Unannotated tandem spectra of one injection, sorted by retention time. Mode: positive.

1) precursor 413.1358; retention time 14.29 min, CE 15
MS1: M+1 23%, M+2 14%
'146.1494' '8' | '173.1964' '10' | '219.2541' '9' | '280.2330' '8' | '307.0569' '10' | '308.1686' '9' | '320.9462' '10' | '338.1981' '10' | '349.6992' '12' | '358.1342' '17' | '360.0932' '100' | '372.0430' '8' | '388.2655' '56' | '408.2412' '21'

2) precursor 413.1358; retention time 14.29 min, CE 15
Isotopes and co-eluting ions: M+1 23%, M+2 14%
'158.0965' '26' | '209.7766' '48' | '216.0244' '22' | '237.0779' '29' | '243.1938' '28' | '298.2379' '22' | '318.2488' '20' | '319.1439' '81' | '340.0384' '39' | '349.7953' '25' | '353.8004' '43' | '361.8497' '100' | '368.7126' '28' | '385.9224' '28'

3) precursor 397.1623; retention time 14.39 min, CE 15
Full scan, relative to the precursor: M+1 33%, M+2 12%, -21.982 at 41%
'51.0293' '9' | '121.9825' '22' | '137.0069' '14' | '139.0023' '8' | '179.0372' '10' | '181.0365' '9' | '207.0313' '13' | '211.9725' '9' | '237.0746' '12' | '255.0654' '11' | '321.8032' '34' | '332.7939' '41' | '379.1705' '9' | '397.1610' '100'

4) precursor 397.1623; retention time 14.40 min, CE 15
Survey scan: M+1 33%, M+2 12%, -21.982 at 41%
'104.0963' '7' | '107.0865' '10' | '161.0794' '15' | '179.0336' '25' | '181.0342' '16' | '187.0178' '10' | '195.0308' '7' | '240.1893' '9' | '294.8037' '9' | '310.6828' '9' | '351.3134' '100' | '360.1678' '16' | '389.3605' '8' | '397.1646' '67'

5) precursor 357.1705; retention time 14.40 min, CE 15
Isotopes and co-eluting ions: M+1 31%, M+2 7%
'91.0552' '23' | '101.9110' '100' | '106.9728' '44' | '136.0775' '25' | '172.1159' '50' | '196.0269' '29' | '215.7680' '24' | '252.8489' '30' | '255.0607' '28' | '257.1242' '22' | '262.8613' '22' | '302.1297' '38' | '331.6581' '37' | '343.0265' '25'

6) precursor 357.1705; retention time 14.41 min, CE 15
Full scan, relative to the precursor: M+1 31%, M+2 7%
'55.9856' '33' | '65.9810' '13' | '70.0151' '24' | '129.9239' '10' | '151.0557' '26' | '153.1623' '17' | '153.1949' '12' | '155.1481' '100' | '193.8940' '19' | '196.8479' '13' | '224.0034' '10' | '244.9285' '28' | '324.2311' '10' | '331.1453' '92'

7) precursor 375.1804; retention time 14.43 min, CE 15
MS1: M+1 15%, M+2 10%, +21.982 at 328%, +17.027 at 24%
'118.9975' '34' | '119.0855' '18' | '137.0105' '15' | '179.0344' '100' | '180.0329' '10' | '195.0283' '70' | '196.0304' '12' | '197.0420' '13' | '197.1885' '9' | '198.0412' '10' | '219.0665' '8' | '231.1841' '29' | '237.0756' '14' | '255.0645' '18'

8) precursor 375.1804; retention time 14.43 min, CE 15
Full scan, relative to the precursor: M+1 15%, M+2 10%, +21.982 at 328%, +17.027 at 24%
'75.0254' '11' | '118.9976' '35' | '119.0831' '8' | '137.0095' '15' | '137.0426' '8' | '179.0346' '100' | '180.0339' '20' | '195.0278' '44' | '197.0451' '29' | '213.0361' '12' | '220.0693' '9' | '237.0767' '12' | '255.0655' '13' | '340.1657' '10'

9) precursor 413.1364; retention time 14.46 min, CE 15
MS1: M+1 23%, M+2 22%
'142.8444' '32' | '199.1221' '29' | '212.1826' '35' | '219.8568' '50' | '236.8033' '18' | '288.0388' '19' | '290.9589' '16' | '303.1440' '16' | '318.2482' '84' | '345.3437' '41' | '366.8889' '100' | '368.2092' '16' | '378.7047' '33' | '389.3164' '29'

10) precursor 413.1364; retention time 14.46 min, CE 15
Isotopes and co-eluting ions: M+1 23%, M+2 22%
'146.8439' '5' | '148.0767' '8' | '195.0399' '7' | '237.0484' '12' | '242.0746' '8' | '284.0523' '5' | '313.9589' '100' | '341.2100' '5' | '367.8356' '6' | '386.8503' '10' | '395.4181' '12' | '399.8561' '4'

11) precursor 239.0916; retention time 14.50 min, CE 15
'72.0440' '40' | '133.1082' '58' | '153.9961' '75' | '163.9486' '36' | '167.0386' '56' | '178.9610' '45' | '197.0258' '60' | '199.2008' '100' | '212.8517' '40' | '212.9092' '45' | '214.9644' '38' | '224.2029' '62' | '229.1078' '62' | '232.0170' '62'

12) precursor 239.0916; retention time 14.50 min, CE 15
'67.0553' '100' | '68.9744' '35' | '136.0671' '33' | '154.0838' '65' | '168.0775' '40' | '197.0321' '49' | '218.2077' '95'

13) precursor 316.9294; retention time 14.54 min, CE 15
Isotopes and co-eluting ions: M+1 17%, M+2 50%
'54.9148' '72' | '55.9148' '49' | '74.9175' '95' | '76.0067' '75' | '95.1284' '100' | '101.1315' '47' | '188.9979' '49' | '260.2332' '58' | '267.0340' '46' | '278.2424' '53' | '284.2424' '51' | '298.3680' '63' | '300.2510' '95' | '312.9719' '54'

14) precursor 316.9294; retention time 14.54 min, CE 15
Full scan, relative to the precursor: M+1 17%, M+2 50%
'122.0195' '5' | '131.0201' '6' | '169.2054' '5' | '202.1159' '6' | '210.7859' '7' | '218.0428' '20' | '241.8919' '100' | '259.1953' '12' | '261.2579' '12' | '273.0862' '9' | '301.0316' '10'

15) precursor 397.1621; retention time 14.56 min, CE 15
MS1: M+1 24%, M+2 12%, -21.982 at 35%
'103.8587' '12' | '149.1376' '23' | '152.9630' '20' | '216.1164' '13' | '237.0851' '17' | '265.7747' '22' | '266.2234' '15' | '297.3382' '12' | '323.1402' '13' | '343.4068' '14' | '347.3794' '12' | '371.4021' '12' | '392.7227' '22' | '397.1626' '100'

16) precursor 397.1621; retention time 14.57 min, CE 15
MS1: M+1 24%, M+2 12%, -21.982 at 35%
'75.0279' '8' | '133.0133' '11' | '150.0981' '9' | '179.0344' '16' | '181.0322' '8' | '195.0334' '9' | '213.0333' '8' | '213.0397' '10' | '240.2316' '8' | '259.2733' '12' | '260.2773' '8' | '262.3063' '16' | '366.7865' '56' | '397.1617' '100'

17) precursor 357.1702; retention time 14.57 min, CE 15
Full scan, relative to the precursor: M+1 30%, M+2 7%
'88.0220' '100' | '102.0921' '32' | '104.9816' '19' | '161.0542' '15' | '173.1756' '14' | '179.0341' '29' | '181.1971' '14' | '237.8188' '100' | '266.7735' '43' | '276.0993' '15' | '288.1171' '17' | '316.9290' '26' | '332.7180' '18' | '352.7546' '17'

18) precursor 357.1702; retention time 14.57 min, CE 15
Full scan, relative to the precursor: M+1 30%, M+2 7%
'63.0784' '19' | '88.0214' '100' | '89.0245' '17' | '169.0957' '68' | '179.0341' '20' | '180.0321' '15' | '219.0652' '30' | '235.0528' '14' | '289.9344' '28' | '302.7822' '25' | '316.9261' '15' | '318.9274' '51' | '342.2492' '20' | '349.1536' '23'

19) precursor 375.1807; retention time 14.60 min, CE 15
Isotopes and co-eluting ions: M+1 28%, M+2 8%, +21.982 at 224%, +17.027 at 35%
'118.9985' '62' | '119.0864' '22' | '122.0114' '14' | '137.0097' '15' | '159.0636' '16' | '179.0342' '100' | '180.0360' '18' | '195.0289' '83' | '197.0218' '15' | '197.0453' '35' | '219.0640' '17' | '235.0603' '18' | '237.0763' '30' | '295.0972' '16'

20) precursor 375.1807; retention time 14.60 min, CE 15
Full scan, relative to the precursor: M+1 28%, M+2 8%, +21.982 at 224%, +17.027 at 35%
'88.0207' '14' | '118.9988' '22' | '119.9974' '11' | '121.0131' '11' | '179.0341' '100' | '180.0368' '18' | '181.0282' '15' | '195.0251' '14' | '195.0295' '52' | '197.0440' '16' | '237.0759' '15' | '255.0685' '18' | '256.0726' '11' | '297.0933' '11'

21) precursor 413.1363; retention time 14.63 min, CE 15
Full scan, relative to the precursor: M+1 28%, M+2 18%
'81.0670' '75' | '114.0137' '53' | '114.8799' '71' | '115.8753' '73' | '230.1766' '53' | '251.2250' '67' | '273.0560' '91' | '322.1313' '53' | '339.2228' '100' | '363.8769' '62' | '382.7815' '67' | '390.1543' '62' | '395.0217' '71' | '405.0164' '62'

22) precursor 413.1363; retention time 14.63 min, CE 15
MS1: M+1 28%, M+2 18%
'61.8894' '30' | '108.0891' '100' | '136.9153' '28' | '171.0680' '44' | '195.0332' '61' | '228.1382' '33' | '231.1373' '26' | '272.0648' '81' | '274.2538' '35' | '283.1418' '48' | '294.8072' '30' | '339.1160' '41' | '339.6803' '28'

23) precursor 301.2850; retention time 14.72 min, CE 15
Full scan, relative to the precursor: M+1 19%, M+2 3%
'169.8609' '1' | '194.9578' '3' | '195.9850' '4' | '201.7599' '1' | '210.0294' '3' | '211.9245' '1' | '235.7720' '2' | '240.2316' '100' | '241.2356' '24' | '242.2380' '3' | '258.1273' '2' | '272.7141' '2' | '297.0366' '1' | '298.2696' '2'

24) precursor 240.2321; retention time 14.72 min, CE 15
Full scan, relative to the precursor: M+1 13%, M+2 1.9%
'67.0534' '11' | '96.8903' '8' | '138.9916' '7' | '142.0795' '9' | '179.0334' '6' | '181.0309' '11' | '215.8026' '7' | '231.9642' '6' | '240.2316' '100'

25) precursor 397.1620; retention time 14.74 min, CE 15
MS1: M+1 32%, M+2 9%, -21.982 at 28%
'108.1210' '23' | '122.8444' '9' | '153.0045' '12' | '166.2140' '18' | '179.2289' '23' | '182.1645' '13' | '195.0252' '13' | '220.9988' '13' | '221.0438' '14' | '225.0886' '13' | '255.0649' '11' | '260.3090' '12' | '283.8223' '23' | '397.1644' '100'

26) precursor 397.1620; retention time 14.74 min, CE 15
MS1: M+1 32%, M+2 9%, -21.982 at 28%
'121.0444' '19' | '163.0263' '44' | '179.0370' '27' | '183.0166' '23' | '195.0314' '100' | '197.0499' '33' | '279.0350' '48' | '280.0397' '17' | '280.1559' '18' | '334.8452' '22' | '339.2319' '31' | '358.8434' '18' | '387.2417' '39' | '397.1590' '62'

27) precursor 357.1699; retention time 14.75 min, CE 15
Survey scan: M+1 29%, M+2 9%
'66.8830' '66' | '69.0131' '70' | '78.9790' '32' | '78.9848' '33' | '88.0224' '100' | '106.8816' '28' | '120.0003' '35' | '160.1951' '46' | '179.0340' '75' | '243.1211' '56' | '269.7644' '33' | '301.9378' '28' | '304.7401' '29' | '337.3109' '38'

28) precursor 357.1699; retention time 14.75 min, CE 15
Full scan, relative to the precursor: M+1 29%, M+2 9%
'88.0215' '100' | '91.0545' '17' | '121.0134' '29' | '170.0605' '21' | '179.0318' '42' | '182.1917' '23' | '185.0137' '18' | '196.1132' '39' | '233.2270' '53' | '309.1967' '18' | '316.9275' '27' | '349.3290' '44' | '354.3989' '33' | '354.4291' '30'

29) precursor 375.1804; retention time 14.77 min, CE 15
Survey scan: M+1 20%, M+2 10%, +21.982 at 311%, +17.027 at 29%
'91.0548' '7' | '118.9984' '38' | '119.0837' '7' | '137.0060' '14' | '179.0337' '100' | '180.0330' '10' | '195.0292' '55' | '196.0311' '7' | '197.0453' '12' | '198.0456' '9' | '221.0800' '14' | '237.0729' '20' | '238.0767' '7' | '255.0644' '17'

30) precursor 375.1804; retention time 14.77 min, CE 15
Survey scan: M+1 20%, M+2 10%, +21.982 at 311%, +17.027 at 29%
'91.0553' '10' | '118.9986' '18' | '119.0872' '11' | '120.9955' '9' | '121.0135' '16' | '179.0351' '100' | '180.0354' '19' | '181.0302' '12' | '195.0290' '34' | '197.0461' '16' | '219.0652' '15' | '221.0810' '14' | '237.0752' '21' | '256.2626' '11'

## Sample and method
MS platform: Waters SYNAPT G2-S
